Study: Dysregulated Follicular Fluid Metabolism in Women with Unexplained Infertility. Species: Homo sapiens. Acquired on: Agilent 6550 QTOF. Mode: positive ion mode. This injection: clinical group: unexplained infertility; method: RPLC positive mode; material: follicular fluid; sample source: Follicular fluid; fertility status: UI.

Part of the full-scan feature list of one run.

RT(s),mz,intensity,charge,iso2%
244,269.094,1.6e3,-,-
244,305.098,1.2e3,-,-
244,252.142,1.1e3,-,-
244,336.233,1.1e3,-,-
244,364.189,1.1e3,-,-
244,114.015,1.0e3,-,-
244,192.028,9.6e2,-,-
244,144.990,9.3e2,-,-
247,215.086,1.1e4,-,-
247,245.123,7.7e3,1,-
247,396.080,5.3e3,-,-
247,277.172,4.0e3,-,-
247,213.154,3.5e3,-,-
247,172.094,3.2e3,-,-
247,329.152,2.8e3,-,-
247,309.234,2.5e3,-,-
247,202.047,2.3e3,-,-
247,441.139,2.2e3,-,-
247,263.126,2.0e3,-,-
247,287.265,2.0e3,-,-
247,254.095,1.8e3,-,-
247,234.111,1.7e3,-,-
247,283.112,1.5e3,-,-
247,194.078,1.3e3,-,-
247,258.127,1.1e3,-,-
247,182.115,1.1e3,-,-
252,168.048,2.2e3,-,-
252,187.068,2.1e3,-,-
252,178.031,1.9e3,-,-
252,306.139,1.6e3,-,-
252,192.156,1.3e3,-,-
252,450.263,1.1e3,-,-
252,164.106,1.1e3,-,-
255,362.105,2.1e4,1,-
255,166.083,1.8e4,-,-
255,177.088,1.8e4,-,-
255,230.112,1.5e4,-,-
255,281.050,1.3e4,-,-
255,123.042,1.3e4,-,-
255,657.259,1.2e4,-,-
